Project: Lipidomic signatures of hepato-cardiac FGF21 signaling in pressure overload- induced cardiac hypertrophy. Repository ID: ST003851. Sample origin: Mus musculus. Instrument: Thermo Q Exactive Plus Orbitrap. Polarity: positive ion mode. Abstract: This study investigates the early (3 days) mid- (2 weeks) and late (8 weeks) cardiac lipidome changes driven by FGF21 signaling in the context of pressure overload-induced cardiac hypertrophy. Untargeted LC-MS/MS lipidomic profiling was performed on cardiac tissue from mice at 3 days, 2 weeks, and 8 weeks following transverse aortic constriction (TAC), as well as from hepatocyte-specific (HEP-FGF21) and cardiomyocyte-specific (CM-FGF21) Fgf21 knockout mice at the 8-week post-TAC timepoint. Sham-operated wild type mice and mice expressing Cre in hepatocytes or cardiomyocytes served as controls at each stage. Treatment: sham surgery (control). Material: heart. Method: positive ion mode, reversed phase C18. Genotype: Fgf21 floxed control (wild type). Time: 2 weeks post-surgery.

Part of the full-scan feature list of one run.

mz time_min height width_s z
556.4416 9.65 8.4e4 8 -
269.2106 9.65 7.3e4 211 -
1430.9978 9.66 9.3e4 5 1
284.1697 9.66 9.1e4 13 -
1486.0798 9.69 1.3e5 12 1
844.6357 9.70 2.0e5 22 1
183.0778 9.70 8.1e4 61 -
595.9145 9.70 8.0e4 9 -
402.2477 9.70 7.7e4 9 -
224.1277 9.72 1.4e6 18 -
736.5748 9.72 2.8e5 22 -
793.5908 9.72 2.6e5 17 -
194.3740 9.72 1.0e5 11 -
531.8998 9.72 1.0e5 9 2
806.5064 9.72 1.0e5 5 -
432.2374 9.72 7.2e4 33 -
834.5840 9.74 1.2e6 16 1
784.5842 9.74 4.1e5 13 1
714.5438 9.74 1.8e5 13 -
783.6350 9.74 1.6e5 11 -
754.5677 9.74 1.3e5 10 -
841.6422 9.74 1.2e5 13 -
732.6085 9.74 1.2e5 16 -
858.6646 9.74 9.7e4 10 -
502.3729 9.74 7.4e4 9 -
883.6497 9.74 6.9e4 9 -
537.5349 9.76 5.7e5 81 -
851.6069 9.76 3.0e5 11 -
869.6524 9.76 1.8e5 18 -
777.6164 9.76 1.1e5 9 -
632.5689 9.76 8.6e4 9 -
638.6087 9.76 8.3e4 16 -
756.5892 9.76 8.3e4 10 -
386.2531 9.76 6.9e4 27 -
194.4970 9.76 6.6e4 7 -
792.5868 9.77 5.5e5 20 -
737.5492 9.77 1.5e5 4 -
822.5988 9.77 1.5e5 20 -
772.6218 9.77 1.2e5 7 -
764.5248 9.77 1.1e5 17 1
